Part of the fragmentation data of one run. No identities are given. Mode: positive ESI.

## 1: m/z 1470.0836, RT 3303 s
97.8895 7
184.0730 100
190.0487 7
235.8654 7
292.8290 8
348.1782 7
354.7157 9
363.2877 10
546.8519 7
603.5322 18
750.8366 8
909.0156 8
1048.0787 7
1263.2017 8
1268.6644 10
1297.3574 26
1338.4634 9
1343.8732 9

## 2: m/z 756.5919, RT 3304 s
184.0464 50
586.7013 7
610.7030 14
631.6270 4
632.7165 48
633.6877 58
634.3213 8
658.5072 6
668.8898 20
697.6210 100
713.4878 11

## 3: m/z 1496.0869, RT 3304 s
733.7369 10
734.6642 82
735.6743 83
736.7396 12
748.7868 11
749.6202 13
760.6391 72
761.6733 100
762.6769 24
763.6099 6
774.6327 5
775.7009 12
776.7839 5
917.8804 5
918.6943 8
943.6721 7
944.8728 6
1436.2145 13

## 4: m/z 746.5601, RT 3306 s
184.0099 23
185.0052 3
603.6070 9
604.6079 13
605.5812 100
606.3792 2

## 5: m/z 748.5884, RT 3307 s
184.0769 63
185.0316 3
412.2014 6
464.3175 2
470.4845 3
551.1658 3
563.5963 3
606.6782 3
624.5538 3
625.6074 74
650.6101 100
651.6187 4
705.6283 13
706.8101 6
730.7919 4

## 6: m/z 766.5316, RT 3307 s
164.0426 5
184.0559 23
186.0931 2
384.2747 3
424.1737 4
428.4644 3
477.2687 3
482.2502 3
526.4437 7
561.4625 2
586.7937 3
625.5460 57
643.6865 8
668.5692 12
707.6421 36
723.6027 100
724.5581 14
750.6052 2

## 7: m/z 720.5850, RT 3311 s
168.0043 6
184.1457 64
185.9496 6
280.3443 6
400.4565 8
696.2173 15
708.5426 5
720.5917 100

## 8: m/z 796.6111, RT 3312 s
184.0119 100
185.0450 26
186.1148 9
481.3966 2
504.8241 3
603.6139 4
613.5957 4
615.8710 4
627.6885 4
633.9261 2
644.8263 3
654.7919 6
655.7279 10
737.5946 12
763.6798 3
779.5289 2
796.6204 14

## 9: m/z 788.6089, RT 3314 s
184.0302 100
185.0260 29
186.0963 12

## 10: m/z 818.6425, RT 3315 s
184.1914 51
272.8521 7
616.7448 27
617.8018 24
673.1456 89
677.4788 5
720.6371 100
721.5248 30
758.6738 8
759.5625 24
760.2235 12
762.3153 30
763.5828 25
800.9836 23
801.8776 26

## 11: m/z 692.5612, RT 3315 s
184.0961 62
345.2501 34
352.1061 100
353.0726 19
362.2691 27
426.0365 32
429.4221 43
561.7147 19
568.1284 16
593.5700 29
649.5134 51
650.5565 39
669.3882 12

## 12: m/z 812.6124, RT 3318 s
184.0435 100
185.0910 10
526.6981 4
528.5396 6
530.3466 5
620.9480 3
627.6912 3
629.5641 3
633.0248 6
634.0059 3
650.9907 3
689.5483 2
738.7184 3
752.8190 8
753.6210 7
769.5096 7
794.8400 11

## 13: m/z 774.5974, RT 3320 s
183.9954 100
185.0932 8
198.0639 6
388.3991 3
415.4443 4
492.4424 3
591.3697 3
612.1390 4
628.7120 4
676.7034 5
718.5781 3
730.6726 3
731.5941 35
739.7793 3
743.6664 5
756.8512 4
761.2925 3
762.8759 4

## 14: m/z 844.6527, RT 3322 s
184.1143 29
389.1719 6
440.3954 4
520.7137 15
561.8534 7
578.6436 3
586.6976 11
604.5557 6
659.8225 37
661.5421 19
703.6339 21
757.6091 10
783.0355 6
785.5559 100
801.5775 5
825.9659 4
826.7913 18

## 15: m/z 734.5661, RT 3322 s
184.0804 100
184.9939 30
267.2977 2
292.2621 39
294.2122 6
496.4161 15
717.3488 2

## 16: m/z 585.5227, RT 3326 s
262.7691 36
269.2463 28
291.2156 60
503.4649 51
556.2454 48
565.3024 31
567.6959 100

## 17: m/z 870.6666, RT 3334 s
183.9915 87
309.3567 71
464.3608 41
467.6851 39
485.4449 48
493.3898 58
505.3187 59
544.3549 36
562.1274 43
632.7137 33
797.3925 46
810.7628 71
811.7515 100
835.5651 51
848.2532 41
852.1727 44
853.2097 56
864.2976 52

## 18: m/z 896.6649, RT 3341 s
184.0599 22
464.5074 18
465.3565 14
490.4886 62
492.4182 22
493.4483 19
502.3718 15
504.4712 42
530.3096 21
614.5142 21
626.3710 23
711.8026 17
809.7015 25
836.6465 100
837.7570 61
850.5491 14
878.6434 46
890.2992 23

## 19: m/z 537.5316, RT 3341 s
281.2955 20
282.2790 100
299.3056 29

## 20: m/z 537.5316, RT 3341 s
123.0566 2
127.1163 7
141.1763 4
151.1284 3
155.1240 8
183.1144 4
239.1980 4
263.2523 8
281.2657 100
282.2917 9
299.2551 15
467.4288 3
519.6585 4
535.3127 2

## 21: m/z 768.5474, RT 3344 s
184.0340 100
480.4626 3
528.4807 6
626.6018 2
627.5920 75
628.2372 2
670.6738 5
708.6318 3
709.6597 14
725.6702 11
726.8127 3

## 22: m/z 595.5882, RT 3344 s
228.0876 11
255.1368 21
264.2763 100
412.1821 23
432.7933 33
442.5293 29
509.4982 19
577.5903 33
578.3754 12

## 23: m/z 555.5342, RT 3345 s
313.2924 14
496.2867 4
513.8334 4
515.4374 2
537.5682 100
553.2727 2

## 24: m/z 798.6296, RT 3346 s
184.0107 64
185.1175 14
186.0260 7
414.2778 3
473.0880 3
530.4673 3
547.3506 6
576.5543 4
591.7809 11
613.6534 4
658.1886 3
675.9170 5
700.5554 4
711.7675 7
738.6371 3
739.5986 100
755.6444 20
798.6387 80

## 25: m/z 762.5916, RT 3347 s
184.0194 100
184.9993 28
186.0831 11

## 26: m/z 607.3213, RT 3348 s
241.0194 11
242.0579 11
271.1706 20
272.1614 27
273.1783 21
279.0756 28
280.0836 37
281.0935 24
297.1071 11
298.0995 17
299.1100 8
335.1778 32
336.1354 61
337.1586 58
494.2622 18
495.2286 36
550.3406 26
551.2856 100

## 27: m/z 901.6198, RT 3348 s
184.0731 1
264.2682 1
265.2718 1
739.5691 14
740.5724 2
901.6219 100

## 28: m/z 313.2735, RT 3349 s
69.0681 2
82.0385 3
85.0928 2
99.0958 3
103.1015 3
111.1287 3
125.1123 8
137.1418 6
139.1155 4
151.1400 13
165.1298 3
173.1842 3
221.2695 9
239.2142 100
251.2755 2

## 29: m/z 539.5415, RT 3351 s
281.2949 12
282.2788 47
283.2822 100
284.2854 55
299.3054 11
300.3085 23
301.3118 14

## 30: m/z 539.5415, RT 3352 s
97.0022 2
113.1104 8
227.2364 29
265.2051 14
282.3208 100
283.2842 16
285.9969 3
297.3536 7
300.3017 13
521.8641 13
539.5342 61

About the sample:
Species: Homo sapiens
Acquired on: LTQ Orbitrap Velos
Study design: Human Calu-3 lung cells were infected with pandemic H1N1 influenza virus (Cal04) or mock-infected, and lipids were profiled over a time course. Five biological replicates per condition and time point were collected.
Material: cultured lung cells, lipid extract
Time: 36 h
Strain: Calu-3
Treatment: mock infection
Extract: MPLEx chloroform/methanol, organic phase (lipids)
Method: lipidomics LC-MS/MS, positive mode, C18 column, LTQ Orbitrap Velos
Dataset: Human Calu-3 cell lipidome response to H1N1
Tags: omics, lipidomics, H7N9
